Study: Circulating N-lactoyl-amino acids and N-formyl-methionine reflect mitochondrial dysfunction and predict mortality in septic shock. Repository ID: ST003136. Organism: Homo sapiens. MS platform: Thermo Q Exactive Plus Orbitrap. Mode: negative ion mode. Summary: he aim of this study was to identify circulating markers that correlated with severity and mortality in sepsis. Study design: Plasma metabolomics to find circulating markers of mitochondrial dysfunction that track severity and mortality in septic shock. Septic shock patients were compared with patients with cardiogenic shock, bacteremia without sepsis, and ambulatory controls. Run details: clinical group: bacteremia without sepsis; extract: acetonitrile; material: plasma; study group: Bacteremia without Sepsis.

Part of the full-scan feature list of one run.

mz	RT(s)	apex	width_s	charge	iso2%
191.108	553	3.2e4	26	-	-
116.929	558	6.8e5	200	-	-
191.027	558	3.4e4	48	-	-
543.968	558	3.2e4	64	-	-
91.030	561	1.6e5	12	-	-
78.959	562	4.1e5	339	-	-
191.012	567	3.8e4	24	-	-
154.948	575	3.9e5	145	-	-
91.030	583	1.6e5	33	-	-
118.918	583	4.0e4	171	-	-
200.955	599	3.7e4	245	-	-
91.030	612	1.5e5	7	-	-
344.004	614	3.5e4	11	-	-
127.015	619	5.1e4	497	-	-
380.935	620	4.3e4	209	-	-
91.030	623	1.5e5	26	-	-
167.021	631	6.1e5	5	-	-
215.033	631	1.8e5	5	-	-
185.076	631	7.4e4	5	-	-
164.072	631	5.7e4	7	-	-
247.990	633	5.4e4	216	-	-
345.015	636	5.6e4	269	-	-
278.001	636	4.4e4	240	-	-
298.932	637	8.2e4	264	-	-
282.958	640	1.6e5	257	-	-
91.030	645	1.4e5	175	-	-
364.961	655	7.3e4	261	-	-
260.976	664	1.6e5	291	1	-
122.025	668	9.5e4	28	-	-
178.973	670	4.3e5	298	-	-
256.951	673	4.2e4	230	-	-
122.025	674	9.2e4	16	-	-
216.929	674	7.5e4	284	-	-
278.932	676	4.2e4	242	-	-
77.016	677	4.5e4	468	-	-
194.947	689	5.8e4	269	-	-
105.047	701	4.9e4	448	-	-
246.950	707	4.0e4	213	-	-
116.929	713	6.6e5	91	-	-
156.991	723	5.0e5	225	-	-
174.947	730	2.4e5	315	-	-
191.011	733	3.5e4	90	-	-
234.914	743	4.9e4	126	-	-
191.012	748	3.2e4	56	-	-
191.029	752	3.2e4	85	-	-
176.936	756	3.2e4	235	-	-
252.925	759	6.9e4	132	-	-
143.916	808	2.3e5	90	-	-
194.915	808	3.7e4	25	-	-
274.891	811	3.4e4	70	-	-
273.891	816	1.7e5	81	-	-
99.926	817	1.1e5	85	-	-
351.870	817	4.0e4	56	-	-
274.881	819	8.2e4	70	-	-
216.854	819	4.7e4	53	-	-
255.881	820	7.7e4	78	-	-
194.897	821	3.9e4	58	-	-
177.903	821	3.4e4	59	-	-
144.916	821	3.2e4	78	-	-
273.883	828	1.7e5	70	-	-
284.920	828	7.0e4	65	-	-
194.915	828	4.2e4	36	-	-
428.838	828	3.3e4	62	-	-
117.929	833	4.0e5	75	-	-
196.904	833	2.3e5	71	-	-
114.934	833	1.7e5	74	-	-
350.861	833	1.5e5	70	-	-
118.927	833	1.0e5	71	-	-
135.030	833	6.9e4	70	-	-
234.976	833	6.6e4	136	-	-
196.910	833	6.5e4	65	-	-
270.889	833	4.9e4	71	-	-
172.951	836	3.3e4	66	-	-
192.911	838	2.9e5	71	-	-
351.860	838	3.6e4	69	-	-
233.978	841	5.9e4	189	-	-
132.020	842	6.0e4	504	-	-
172.965	844	3.4e4	41	-	-
292.946	845	1.9e5	198	-	-
233.924	845	1.1e5	210	-	-
199.007	845	9.9e4	445	-	-
130.061	845	3.3e4	472	-	-
232.925	846	6.8e5	228	-	-
232.979	846	6.1e5	247	-	-
90.010	846	1.2e5	92	-	-
128.045	846	3.9e4	504	-	-
293.176	848	3.8e5	11	1	-
248.974	848	1.3e5	21	-	-
124.040	848	8.7e4	517	-	-
467.141	848	5.1e4	9	1	-
75.009	849	2.9e5	512	-	-
304.928	850	1.2e5	91	-	-
265.148	853	1.1e5	7	-	-
199.171	853	5.6e4	20	-	-
115.040	854	1.3e5	551	-	-
311.169	854	1.2e5	7	-	-
227.202	854	9.1e4	7	-	-
241.218	854	6.6e4	7	-	-
94.030	854	5.2e4	521	-	-
297.244	854	4.2e4	7	-	-
297.153	854	4.0e4	5	-	-
279.164	854	3.1e4	7	-	-
271.228	854	3.1e4	7	-	-
325.185	856	1.5e5	7	1	-
106.041	856	1.2e5	21	-	-
220.971	856	1.1e5	61	-	-
87.020	856	9.7e4	489	-	-
116.025	856	6.8e4	11	-	-
339.200	856	6.5e4	7	-	-
281.249	856	6.3e4	7	-	-
143.071	856	5.7e4	520	-	-
269.249	856	4.1e4	7	-	-
299.259	856	3.7e4	7	-	-
227.005	857	4.6e5	201	-	-
92.026	857	1.3e5	79	-	-
118.041	857	1.3e5	21	-	-
352.213	857	1.0e5	7	1	-
130.041	857	9.1e4	12	-	-
120.057	857	7.2e4	16	-	-
144.057	857	6.3e4	11	-	-
235.122	857	5.4e4	7	-	-
285.990	857	5.3e4	54	-	-
157.052	857	4.9e4	11	-	-
228.005	857	4.4e4	91	-	-
91.030	858	3.6e5	20	-	-
122.025	858	1.2e5	180	-	-
134.047	858	8.0e4	65	-	-
142.041	858	6.7e4	12	-	-
132.057	858	5.3e4	16	-	-
222.968	858	4.4e4	55	-	-
292.192	858	3.9e4	8	-	-
122.036	858	3.7e4	96	-	-
172.063	858	3.4e4	12	-	-
105.047	858	3.3e4	55	-	-
156.001	859	7.4e4	207	-	-
229.002	859	3.3e4	88	-	-
329.031	861	6.3e4	55	-	-
156.998	861	4.8e4	152	-	-
226.951	861	4.1e4	86	-	-
364.889	861	3.6e4	91	-	-
156.005	861	3.4e4	157	-	-
391.289	863	5.8e4	11	1	-
244.961	865	1.1e5	133	-	-
173.958	866	5.7e5	254	-	-
136.991	866	5.0e4	116	-	-
328.985	866	4.2e4	37	-	-
167.983	867	8.9e4	104	-	-
262.955	867	6.2e4	54	-	-
278.001	869	4.7e4	38	-	-
172.951	869	3.9e4	37	-	-
313.931	870	9.4e4	385	-	-
189.090	870	3.2e4	17	-	-
116.973	873	6.8e4	28	-	-
286.974	873	3.3e4	33	-	-
118.918	874	1.3e5	37	-	-
246.981	879	1.2e5	51	-	-
204.971	882	1.0e5	65	-	-
167.021	882	8.9e4	62	-	-
116.973	882	7.8e4	16	-	-
184.995	882	3.7e4	72	-	-
336.964	883	4.6e4	54	-	-
216.854	883	4.3e4	21	-	-
248.987	885	6.6e4	55	-	-
220.945	885	5.7e4	69	-	-
172.951	885	4.1e4	32	-	-
374.328	886	6.9e4	12	-	-
286.912	887	2.3e5	123	-	-
288.909	887	1.1e5	113	-	-
197.994	887	7.1e4	63	-	-
234.922	887	6.4e4	190	-	-
311.902	887	5.3e4	83	-	-
198.991	887	5.0e4	63	-	-
334.939	887	4.1e4	51	-	-
287.912	887	3.7e4	111	-	-
172.951	887	3.7e4	28	-	-
236.953	888	1.4e5	46	-	-
313.053	888	8.8e4	45	-	-
156.944	888	5.6e4	87	-	-
314.929	888	5.0e4	61	-	-
172.966	888	3.5e4	24	-	-
292.892	890	2.1e5	83	-	-
256.962	890	1.1e5	58	-	-
344.998	890	3.6e4	42	-	-
396.865	891	5.9e4	22	-	-
172.952	891	4.4e4	9	-	-
196.994	892	6.7e5	66	-	-
73.030	892	5.4e5	514	-	-
210.932	892	4.5e5	38	-	-
174.962	892	8.8e4	202	-	-
348.935	892	7.0e4	25	1	-
370.869	892	5.1e4	149	-	-
252.925	892	4.1e4	18	-	-
474.843	894	5.2e4	17	1	28
360.935	894	4.4e4	29	-	-
172.966	894	3.7e4	10	-	-
270.935	894	3.2e4	55	-	-
174.955	895	3.9e5	254	-	-
209.934	895	1.1e5	41	-	-
250.982	895	1.0e5	75	-	-
155.947	895	8.9e4	124	-	-
